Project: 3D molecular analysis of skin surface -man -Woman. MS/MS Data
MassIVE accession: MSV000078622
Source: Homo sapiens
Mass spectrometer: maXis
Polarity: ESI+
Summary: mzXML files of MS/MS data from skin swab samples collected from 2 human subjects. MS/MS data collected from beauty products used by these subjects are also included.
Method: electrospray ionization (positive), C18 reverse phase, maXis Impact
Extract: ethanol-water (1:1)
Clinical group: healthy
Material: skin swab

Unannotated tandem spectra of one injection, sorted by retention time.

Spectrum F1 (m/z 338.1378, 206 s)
320.1827   999, 336.1782   854, 335.8324   461, 156.0591   386, 146.1088   344, 219.1738   344, 292.1776   338, 137.0612   331, 151.1898   331, 205.1420   324, 209.0026   324, 107.0274   317, 260.1519   317, 258.8790   310, 323.2359   310, 263.1566   303, 75.8720   296, 123.0818   296

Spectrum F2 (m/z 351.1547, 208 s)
349.1975   999, 139.0537   526, 293.1379   508, 153.0333   491, 303.1205   473, 279.0939   446, 187.1652   437, 236.1070   437, 349.2598   428, 251.1216   419, 271.1220   419, 184.0957   410, 188.1030   410, 231.0728   410, 300.1030   401, 333.2005   401, 349.1557   401, 157.0852   392

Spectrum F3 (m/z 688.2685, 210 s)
685.8956   999, 686.4005   415, 437.2275   350, 589.3604   310, 359.1636   300, 633.2472   295, 452.1404   285, 491.2379   275, 684.8485   275, 320.1628   270, 677.8960   270, 169.1029   260, 181.0490   260, 263.1624   255, 351.2138   250, 685.3264   250, 686.6296   250, 331.1178   245

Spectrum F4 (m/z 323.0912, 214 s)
321.1270   999, 249.1814   865, 219.0827   718, 229.1257   657, 321.1572   646, 124.9793   621, 215.0859   609, 263.1301   609, 282.0879   609, 143.0888   572, 193.1343   572, 241.8450   548, 265.2425   536, 321.1893   536, 237.0714   511, 240.1611   500, 283.0112   500, 157.0999   487

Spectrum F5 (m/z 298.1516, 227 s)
296.1850   999, 177.1702   878, 225.1872   812, 206.1841   659, 253.2044   659, 181.0570   648, 220.2213   604, 125.1084   582, 157.0678   571, 262.1109   538, 116.9471   516, 133.1014   516, 145.1051   505, 252.1989   505, 105.0744   494, 175.1105   494, 202.0809   483, 280.1791   450

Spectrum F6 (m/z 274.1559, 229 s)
256.1889   999, 254.1364   279, 164.1805   258, 121.1050   242, 163.0324   242, 190.1669   237, 181.1617   231, 210.1843   226, 238.1790   221, 195.2143   216, 199.0229   200, 199.1661   195, 257.1978   195, 151.0578   189, 123.9314   179, 164.1550   179, 163.1526   174, 229.8101   142

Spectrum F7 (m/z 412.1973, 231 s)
410.2457   999, 225.1097   271, 336.7248   253, 359.2543   239, 127.1132   226, 213.1290   221, 213.1523   212, 397.2614   203, 194.0510   199, 233.1136   199, 123.0534   194, 393.1308   194, 407.7427   194, 275.1978   190, 397.1464   190, 410.4680   190, 143.1031   185, 393.2374   185

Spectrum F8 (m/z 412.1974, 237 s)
410.2406   999, 252.0810   544, 370.6674   500, 225.1242   482, 383.1824   464, 393.2327   455, 245.9662   446, 395.2398   446, 397.2250   446, 410.3100   446, 180.0993   428, 100.8537   410, 207.0621   410, 295.0798   410, 375.2104   410, 391.7738   410, 344.0754   402, 356.2045   393

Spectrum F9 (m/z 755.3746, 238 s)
412.2659   999, 366.2204   655, 413.2634   267, 367.2259   205, 753.8523   176, 698.7654   147, 368.2486   145, 748.5447   145, 381.9601   122, 163.1008   116, 245.0805   116, 465.1094   114, 326.1947   112, 438.2403   110, 134.0927   108, 345.0100   106, 410.2778   106, 414.2570   104

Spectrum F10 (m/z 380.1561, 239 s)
326.2335   999, 362.2075   857, 378.2159   624, 344.1962   550, 309.2265   508, 308.2175   483, 215.1470   449, 363.2092   449, 109.1026   416, 189.0705   416, 233.1956   383, 288.1839   383, 180.0753   375, 236.9241   375, 167.0695   366, 200.1333   366, 242.1761   366, 343.8504   366

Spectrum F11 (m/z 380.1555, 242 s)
362.2095   999, 326.2339   824, 308.2226   771, 364.2054   696, 309.2262   648, 319.1626   345, 211.9941   324, 149.1363   303, 228.1775   303, 234.1628   303, 121.1027   292, 280.2188   292, 137.1381   287, 147.0799   287, 217.1425   282, 110.1048   276, 131.0915   276, 234.0562   276

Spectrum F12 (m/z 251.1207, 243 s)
244.1126   999, 251.1244   999, 235.1385   976, 161.1395   908, 249.1463   908, 226.1797   817, 135.0810   772, 249.1039   727, 141.0864   613, 157.9144   590, 131.1203   454

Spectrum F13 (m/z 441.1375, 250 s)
439.2243   999, 253.1039   813, 165.0972   799, 245.0995   785, 425.2887   742, 417.8556   728, 438.2950   714, 112.0556   699, 137.1010   699, 310.0623   671, 133.0739   642, 173.0990   642, 339.2272   628, 381.2724   628, 175.1342   614, 318.2426   614, 307.0872   599, 297.0424   571

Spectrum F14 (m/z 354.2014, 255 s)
352.2072   999, 336.2487   954, 279.2357   786, 147.1307   673, 189.0705   629, 317.1711   595, 221.1643   584, 153.0554   573, 147.1089   561, 346.7129   561, 105.0682   550, 293.2231   550, 253.1029   539, 308.0119   539, 352.2394   539, 139.0325   516, 297.2343   516, 165.1227   505

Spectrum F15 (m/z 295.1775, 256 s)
160.1336   999, 277.2140   828, 257.2550   747, 97.0724   731, 237.1448   641, 293.1653   609, 274.1782   430, 125.0949   422, 162.1466   422, 165.1304   422, 250.2108   414, 247.0976   398, 261.1610   398, 261.2221   382, 276.1756   382, 161.1395   366, 252.0749   333, 257.1560   333

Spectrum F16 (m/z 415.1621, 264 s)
413.2681   999, 338.1577   955, 412.2692   535, 179.0993   473, 182.0867   473, 202.0440   473, 287.2489   473, 292.2425   464, 309.7540   464, 209.1093   437, 301.8813   428, 367.2272   428, 249.1857   419, 308.2216   419, 339.1671   419, 385.1288   419, 211.1316   401, 124.0554   392

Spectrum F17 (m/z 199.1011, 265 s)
125.1017   999, 179.0752   699, 126.1008   644, 183.1624   599, 97.0704   566, 107.0934   522, 185.0473   522, 153.0972   488, 170.0902   488, 145.0163   455, 171.1388   433, 173.1905   433, 135.0833   422, 132.8732   155

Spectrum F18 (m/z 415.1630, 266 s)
397.2238   999, 202.0835   947, 413.1978   907, 171.1033   894, 256.1357   841, 125.1016   815, 319.1662   802, 186.0776   789, 236.1008   736, 400.2814   683, 379.3430   657, 210.0542   644, 305.2516   631, 233.1589   592, 260.1520   592, 361.1916   578, 182.1162   565, 302.0920   565

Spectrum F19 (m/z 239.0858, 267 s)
163.1136   999, 97.9430   861, 217.0810   861, 239.0849   861, 221.1139   827, 237.1134   827, 208.1461   775, 155.1133   758, 223.9910   706, 163.0754   638, 167.0386   569, 100.9955   551, 112.9908   465, 134.9607   396, 143.1362   224, 225.2169   86

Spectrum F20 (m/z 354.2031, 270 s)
240.1627   999, 95.0962   967, 118.8834   919, 256.1835   824, 94.0685   809, 167.0695   777, 295.0423   777, 251.1908   761, 331.2937   761, 336.2495   761, 295.2269   729, 307.1671   729, 147.1258   713, 297.1451   713, 107.0889   697, 337.1115   697, 118.0905   681, 109.1047   666

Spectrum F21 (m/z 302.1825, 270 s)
284.2244   999, 109.1067   727, 149.1144   727, 191.1846   701, 209.1901   701, 169.0665   500, 275.1512   473, 122.1057   456, 192.1783   456, 230.0845   447, 210.2014   430, 187.1597   421, 107.0893   412, 137.0659   412, 285.2275   403, 203.1828   394, 260.9777   386, 284.1203   377

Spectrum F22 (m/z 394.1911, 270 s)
392.2318   999, 377.2604   628, 283.1985   608, 277.1952   546, 341.2534   546, 333.2056   505, 233.1181   484, 322.2028   484, 360.2541   484, 228.0903   474, 383.2098   463, 379.2151   453, 362.2363   443, 97.0685   422, 177.0939   422, 183.1005   422, 190.0926   422, 377.1715   401

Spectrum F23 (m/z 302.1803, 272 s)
284.2242   999, 191.1782   440, 285.2271   414, 209.1906   275, 121.1021   253, 192.1882   183, 167.1135   174, 267.2203   168, 143.1031   164, 294.1785   155, 95.0964   152, 220.0443   149, 97.0686   142, 286.2355   139, 155.1086   136, 236.1164   136, 135.1196   133, 238.2160   130

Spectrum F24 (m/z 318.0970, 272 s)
200.1026   999, 259.0333   828, 246.1259   813, 135.1228   756, 237.0317   742, 288.1032   742, 193.0542   728, 276.1065   728, 269.7836   628, 223.0421   613, 229.0114   613, 293.1860   599, 139.1149   585, 186.9939   571, 281.1395   571, 142.9960   556, 200.1589   556, 217.1224   556

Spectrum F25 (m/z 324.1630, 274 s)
251.1964   999, 307.1830   931, 235.1141   896, 163.1492   878, 266.1115   861, 321.9421   861, 94.9604   827, 268.2017   827, 290.1740   775, 322.2032   758, 306.2037   724, 245.1929   706, 250.1840   706, 110.9816   689, 186.1374   689, 175.9753   672, 125.1328   655, 200.1080   655

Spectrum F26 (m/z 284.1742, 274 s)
95.0924   999, 267.2557   857, 209.1956   821, 222.0887   821, 140.1212   803, 199.0508   768, 155.1059   749, 108.8512   731, 193.1397   731, 244.9997   714, 139.1476   678, 174.0953   678, 245.7261   589, 92.9196   535, 151.0137   518, 267.2232   500, 145.0331   303, 248.2659   196

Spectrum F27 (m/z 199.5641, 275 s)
182.9765   999, 169.0768   430, 176.0148   400, 181.1665   320, 159.9592   290, 190.8891   180

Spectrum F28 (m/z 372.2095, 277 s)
354.2672   999, 261.2202   910, 338.2707   833, 277.2118   755, 355.2848   688, 320.2371   644, 137.8360   611, 169.0871   588, 235.0986   577, 255.1777   566, 295.1904   566, 315.1219   566, 370.3033   555, 247.0911   533, 203.1372   522, 254.1804   522, 107.0847   511, 336.2530   488

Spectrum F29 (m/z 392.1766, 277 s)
390.2521   999, 191.1037   802, 205.0280   789, 234.0713   776, 133.0782   762, 305.1714   749, 383.7513   723, 178.1388   670, 359.2875   670, 149.0286   605, 362.1982   565, 242.0830   552, 338.6698   526, 307.1669   513, 389.2644   513, 322.9854   500, 334.0851   500, 372.9853   500

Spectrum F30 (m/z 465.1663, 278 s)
303.6783   999, 157.0900   915, 305.1472   915, 352.1406   915, 463.2774   881, 330.9097   813, 389.2056   796, 138.1023   779, 463.3169   762, 95.0593   728, 177.0620   711, 450.1444   695, 347.1278   660, 353.2133   643, 225.0913   627, 330.9386   627, 373.1968   627, 448.3178   610

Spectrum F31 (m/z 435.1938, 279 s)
433.2496   999, 221.1317   347, 429.5265   323, 336.1548   311, 361.2484   305, 323.1968   299, 374.2089   299, 351.2078   292, 193.0871   280, 294.1781   274, 391.1558   274, 415.1988   274, 338.2453   268, 425.1736   268, 162.0706   250, 214.1032   250, 399.2111   250, 343.2233   244

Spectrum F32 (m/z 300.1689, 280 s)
284.2252   999, 264.2335   574, 238.9996   500, 239.2387   449, 236.2518   441, 183.1409   425, 259.0874   425, 257.2525   416, 187.1733   408, 279.1105   399, 292.1199   391, 101.0638   383, 159.1071   383, 193.1701   383, 253.2549   383, 285.2132   375, 197.0537   366, 179.0406   358

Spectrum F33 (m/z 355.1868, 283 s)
353.2277   999, 279.2284   522, 265.0932   357, 293.1731   337, 131.0520   324, 158.0770   318, 347.2022   311, 265.2164   298, 334.1946   298, 199.0988   291, 211.1663   291, 212.1189   291, 204.9968   284, 235.0927   284, 297.2447   284, 332.1747   271, 247.2009   265, 353.3147   258

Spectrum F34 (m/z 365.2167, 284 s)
363.1845   999, 123.0885   504, 358.1643   462, 287.0766   454, 227.1414   429, 126.0516   413, 327.2560   413, 205.1335   396, 304.2197   396, 171.9746   380, 350.2310   380, 275.0785   371, 184.0793   363, 302.1646   347, 307.2718   347, 277.1719   338, 346.2014   338, 142.8934   330

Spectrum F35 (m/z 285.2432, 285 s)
240.2349   999, 106.0886   754, 139.1217   518, 225.1601   490, 220.1708   472, 248.9279   472, 274.2012   472, 249.1886   463, 223.2082   454, 109.1088   409, 147.1258   409, 262.1396   409, 192.1838   400, 253.0015   400, 157.1051   390, 251.2665   390, 183.0735   381, 247.2446   381

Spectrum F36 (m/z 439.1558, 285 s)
437.2535   999, 397.1696   733, 227.0874   702, 394.2083   585, 135.0786   542, 233.0191   510, 280.2254   510, 314.1160   510, 251.0552   500, 292.0824   489, 406.2645   468, 437.3410   468, 244.0659   436, 404.2051   436, 349.2039   425, 115.0671   414, 123.1194   414, 365.1892   414

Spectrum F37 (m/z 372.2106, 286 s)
279.2351   999, 336.2541   779, 354.2688   595, 261.2202   531, 337.2495   510, 244.2495   489, 149.1412   425, 233.2805   425, 322.0993   390, 267.0768   376, 324.2138   376, 313.2102   369, 109.1172   361, 123.0223   347, 139.0818   347, 249.8490   347, 279.0141   347, 282.9005   340

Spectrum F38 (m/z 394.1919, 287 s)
377.2784   999, 280.1189   910, 201.1538   892, 353.2398   892, 338.0917   874, 392.2092   874, 239.0581   856, 321.2355   856, 357.1896   820, 350.6970   802, 374.1897   802, 336.2206   785, 347.0873   785, 392.2464   785, 163.0679   767, 297.2309   767, 221.1466   749, 188.0239   731

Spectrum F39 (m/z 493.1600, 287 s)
491.2859   999, 434.0136   858, 102.0707   768, 146.0969   691, 177.1156   691, 189.1746   691, 459.2352   691, 335.1886   653, 179.0379   615, 337.2066   615, 168.1104   602, 133.0899   576, 191.1038   563, 308.2180   563, 325.0170   563, 334.3001   563, 399.2827   563, 473.3658   563

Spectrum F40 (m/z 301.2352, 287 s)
299.1843   999, 240.2293   543, 226.1827   519, 263.0976   496, 267.2590   488, 146.0199   480, 285.0739   480, 147.1114   440, 134.0283   416, 107.0522   408, 211.0766   408, 247.1602   400, 232.0662   376, 109.1026   360, 112.9908   360, 160.1406   360, 255.1048   360, 168.9734   352

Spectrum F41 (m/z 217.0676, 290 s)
111.9882   999, 127.0391   999, 176.0757   978, 201.1595   521, 110.9753   500, 175.0966   369, 159.0721   130

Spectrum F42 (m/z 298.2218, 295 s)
257.2437   999, 280.2587   928, 281.2779   714, 241.1676   642, 239.2429   583, 164.0836   571, 175.1132   535, 198.2094   523, 248.2316   523, 95.0924   500, 254.1395   488, 225.9973   476, 241.0811   476, 279.2408   464, 106.0743   452, 259.0491   393, 221.1526   381, 225.9524   357

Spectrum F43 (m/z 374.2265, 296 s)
356.2767   999, 211.1432   592, 317.1536   530, 241.7552   469, 109.1048   433, 111.0781   433, 353.1203   433, 151.0652   424, 175.1579   407, 372.2021   407, 189.0898   398, 208.1693   398, 211.9306   398, 263.2237   389, 121.1028   380, 177.0278   380, 281.2429   380, 342.1293   380

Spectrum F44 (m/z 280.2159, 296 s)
242.1174   999, 111.0844   966, 177.0172   899, 189.1363   883, 229.0865   883, 165.0979   849, 215.0450   849, 249.0727   849, 197.0790   832, 278.1705   732, 133.1037   699, 181.1266   699, 200.0827   699, 221.0342   699, 221.2266   633, 278.1920   633, 145.0955   600, 219.0208   583

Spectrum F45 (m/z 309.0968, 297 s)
265.1182   999, 180.0995   847, 93.0713   763, 201.1793   749, 246.0320   749, 250.0977   749, 103.0603   722, 98.0613   708, 229.0792   680, 150.0736   652, 294.2055   652, 147.0752   638, 293.2096   638, 307.1604   638, 161.1345   624, 289.7878   624, 131.0475   597, 161.0599   597

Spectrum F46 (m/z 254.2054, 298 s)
211.9857   999, 219.7519   948, 118.9942   830, 236.2422   813, 217.1340   796, 161.0866   762, 224.2356   711, 207.1454   677, 159.0922   627, 193.9927   627, 219.2153   593, 207.0509   559, 249.0193   508, 237.2216   423, 172.9262   389, 219.2359   372, 137.1336   305, 149.1389   271

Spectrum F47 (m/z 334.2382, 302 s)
316.2815   999, 317.2938   396, 263.0203   333, 237.2124   327, 183.1357   322, 298.2834   322, 203.0411   299, 242.2506   293, 288.2289   281, 198.1142   276, 211.1057   270, 183.1034   264, 262.2301   258, 207.1970   253, 247.0915   253, 227.0697   241, 332.3210   241, 252.2426   235

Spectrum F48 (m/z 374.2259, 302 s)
356.2774   999, 299.2518   609, 366.2592   304, 206.0812   259, 246.2194   259, 193.0845   254, 300.9968   254, 299.2831   238, 282.2717   233, 327.2096   233, 338.2657   233, 130.0515   228, 165.1177   218, 339.1870   218, 153.0949   213, 171.0990   213, 255.9576   213, 287.1343   213

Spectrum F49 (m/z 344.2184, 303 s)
300.1410   999, 207.0853   824, 328.2725   808, 326.2346   793, 144.0211   777, 285.2054   745, 293.9701   745, 165.0742   713, 327.2384   713, 206.0441   666, 171.1120   602, 281.1493   602, 154.8037   586, 230.9459   586, 257.2488   586, 286.2076   586, 329.3624   586, 311.2726   571

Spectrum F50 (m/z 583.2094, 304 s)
581.3010   999, 581.3879   874, 580.3500   774, 154.0988   649, 581.3391   649, 456.2548   637, 539.1370   624, 319.3195   612, 351.2044   612, 470.1284   600, 403.9216   587, 424.6693   587, 327.1665   574, 421.2474   574, 418.6657   562, 435.1259   562, 364.2167   549, 280.1658   537

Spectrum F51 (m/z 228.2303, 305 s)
138.9928   999, 135.1204   953, 226.1440   840, 159.1424   726, 209.1209   658, 209.1640   635, 213.1086   545

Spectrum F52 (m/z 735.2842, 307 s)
733.3995   999, 177.1152   752, 590.3029   728, 723.3107   728, 311.1567   653, 117.0720   641, 670.7791   641, 449.2418   617, 382.1278   604, 504.7750   604, 318.3065   592, 354.9890   580, 478.2282   580, 719.3497   580, 314.0951   567, 201.8404   542, 339.1869   542, 476.1805   542

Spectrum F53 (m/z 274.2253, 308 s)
256.2653   999, 253.1283   375, 79.0546   357, 250.1983   297, 272.2833   297, 226.2576   291, 212.2377   272, 202.1685   254, 257.2519   248, 105.0805   242, 162.0377   236, 176.9827   218, 272.1191   212, 259.0426   206, 255.2670   200, 185.0420   188, 237.1877   182, 238.2433   176

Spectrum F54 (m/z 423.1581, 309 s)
421.2516   999, 171.1420   734, 421.2136   580, 353.2922   495, 377.1098   478, 334.1749   461, 374.2123   461, 319.7035   444, 151.8660   427, 403.2369   376, 159.1172   367, 245.0683   367, 393.2212   359, 189.1253   333, 405.2584   324, 421.2817   324, 363.9506   307, 390.9788   307

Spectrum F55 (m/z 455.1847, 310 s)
325.2144   999, 324.2138   920, 314.1373   762, 369.1748   723, 368.1698   683, 196.0772   670, 250.9166   670, 269.1397   657, 413.2693   644, 305.1440   631, 232.0814   618, 295.1553   618, 380.2547   618, 434.2542   618, 312.1299   605, 262.2074   578, 412.1185   578, 413.2061   578

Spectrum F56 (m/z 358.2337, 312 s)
99.0610   999, 241.0500   948, 191.1533   931, 281.1190   914, 353.2434   914, 299.2209   846, 183.0978   830, 253.1377   812, 292.0552   779, 95.0904   745, 179.0725   745, 356.1859   745, 355.2175   728, 250.8314   711, 96.9803   694, 313.6788   694, 356.2911   677, 267.1385   660

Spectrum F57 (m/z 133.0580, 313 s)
91.0547   999, 117.0465   859, 131.0565   806, 114.1041   771, 118.0522   771, 113.9681   753, 103.0239   701, 92.0774   596

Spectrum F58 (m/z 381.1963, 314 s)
379.2086   999, 179.1099   860, 123.0511   805, 318.3527   805, 240.0593   791, 207.1540   721, 318.7115   721, 345.2581   721, 121.9958   708, 251.0112   694, 298.2957   680, 361.2405   638, 345.7872   625, 259.0459   611, 261.2094   611, 350.2873   611, 371.7299   611, 314.0527   583

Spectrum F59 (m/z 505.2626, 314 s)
503.2992   999, 418.1729   504, 385.1333   496, 233.0466   479, 215.1296   455, 268.2654   422, 451.0744   414, 363.2145   406, 133.1060   398, 177.1311   390, 465.8055   382, 398.0907   374, 470.5080   366, 211.0969   357, 334.1692   357, 284.1641   341, 353.2736   341, 311.2234   333

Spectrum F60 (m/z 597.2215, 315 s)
595.3456   999, 149.1073   452, 488.7885   446, 542.2377   358, 594.9593   339, 269.2749   333, 477.2623   333, 399.2115   320, 113.0459   314, 327.0513   314, 473.7777   308, 273.1808   301, 336.1516   301, 300.1963   295, 368.0250   289, 520.2292   289, 265.1453   283, 391.2035   283

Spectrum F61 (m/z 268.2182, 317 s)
238.2516   999, 135.0464   982, 109.1068   899, 251.2731   883, 241.1553   866, 251.3015   866, 120.9780   850, 155.0663   816, 121.1028   799, 95.0866   749, 110.9670   683, 251.2004   633, 249.1544   599, 250.1449   550, 135.0001   466, 227.0602   466, 251.1406   466, 149.0052   350

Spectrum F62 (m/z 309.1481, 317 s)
302.0993   999, 209.0633   982, 160.1329   965, 109.1048   930, 195.1003   827, 210.1150   827, 193.0790   809, 248.1501   809, 307.2337   809, 213.1115   792, 263.2140   792, 291.1925   792, 307.1428   792, 241.1368   775, 292.2085   758, 161.1346   741, 307.1499   741, 137.8547   706

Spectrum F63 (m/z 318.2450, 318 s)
300.2924   999, 282.2813   909, 216.0913   389, 212.2090   381, 107.0915   361, 283.2807   361, 247.0541   347, 249.1608   340, 273.0987   333, 119.0225   326, 179.0435   312, 120.9081   305, 301.2145   305, 316.7322   305, 304.3035   284, 140.0012   278, 253.2679   278, 123.0777   270

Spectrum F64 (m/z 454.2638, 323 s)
451.2825   999, 418.2542   437, 195.0835   414, 278.3463   407, 381.1634   400, 294.1099   392, 408.3386   385, 338.1905   377, 359.6615   377, 159.1122   370, 247.0069   370, 395.3711   370, 315.2283   355, 452.3232   355, 123.0577   340, 168.0614   340, 345.1619   340, 401.1581   340

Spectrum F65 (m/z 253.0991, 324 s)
251.1342   999, 91.0548   836, 102.0405   781, 125.1017   763, 153.0924   763, 131.0073   745, 153.9579   745, 237.1847   709, 115.0415   672, 181.0971   672, 181.0596   654, 149.1266   527

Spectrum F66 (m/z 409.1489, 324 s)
306.1530   999, 166.0575   948, 169.0977   948, 119.0940   914, 187.1543   897, 210.0918   897, 370.1812   897, 394.3033   897, 387.1826   881, 109.1026   813, 371.1583   813, 123.0422   796, 345.1619   796, 348.1300   796, 391.1953   779, 95.0846   762, 400.6879   762, 373.7048   745

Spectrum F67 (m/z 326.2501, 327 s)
308.3007   999, 147.1695   700, 176.0838   687, 309.3165   687, 242.1052   650, 159.1048   624, 119.0898   612, 324.1531   599, 102.0306   587, 197.0568   575, 290.2896   562, 267.1584   550, 156.9005   537, 97.0667   525, 263.0011   525, 106.0744   512, 191.0380   512, 86.0714   500

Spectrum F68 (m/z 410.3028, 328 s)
251.1091   999, 131.0885   983, 206.2070   935, 284.0904   904, 239.1106   872, 337.2398   872, 177.1338   856, 338.3262   824, 265.1453   793, 290.7645   777, 307.2198   761, 373.1782   745, 186.8660   713, 393.2688   713, 297.3272   697, 137.1339   682, 146.9836   682, 253.2108   634

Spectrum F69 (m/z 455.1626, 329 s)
401.2302   999, 251.0997   950, 358.6811   950, 264.8019   900, 444.2613   900, 238.1514   868, 95.0420   852, 316.1476   852, 358.1799   835, 386.6818   802, 439.3167   802, 452.2631   786, 453.1441   786, 291.0938   770, 334.1549   770, 405.0460   770, 265.0805   753, 453.2471   753

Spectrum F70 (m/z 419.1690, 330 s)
361.7142   999, 417.2570   864, 241.0750   814, 119.0898   765, 376.1291   703, 402.2035   654, 211.8814   641, 239.9639   629, 318.1043   617, 183.1465   604, 115.9571   592, 249.1262   592, 274.1752   592, 177.0570   580, 210.1211   555, 388.1822   555, 137.0941   543, 333.1951   543

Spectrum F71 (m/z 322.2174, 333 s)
210.1181   999, 210.1527   770, 259.1071   737, 123.0468   721, 160.1358   721, 233.0895   721, 297.7979   721, 150.9993   704, 303.2284   704, 305.2140   688, 320.2558   639, 172.9735   622, 279.1576   622, 136.1241   606, 173.1306   606, 141.0228   540, 305.1271   540, 299.1767   524

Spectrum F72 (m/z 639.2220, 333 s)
337.1040   999, 338.1043   363, 568.7346   301, 590.9566   289, 637.3622   281, 153.0926   264, 547.4365   231, 419.9335   215, 135.0789   210, 97.0706   206, 440.2018   206, 503.3101   206, 635.3719   206, 451.1934   202, 636.3685   202, 155.1185   194, 453.2673   194, 205.8640   190

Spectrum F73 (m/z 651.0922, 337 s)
337.1048   999, 338.1088   186, 465.2991   76, 463.2809   53, 648.8837   51, 184.0770   45, 375.2072   43, 338.3108   42, 256.2380   42, 649.3634   42, 135.0048   41, 458.7708   41, 146.0970   39, 331.3775   39, 332.9990   39, 604.3020   38, 254.0984   37, 305.7390   35

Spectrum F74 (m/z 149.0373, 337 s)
100.9619   999, 141.1409   958, 147.0981   958, 105.9596   897, 147.1502   856, 130.0129   836, 128.9576   693, 132.0679   673
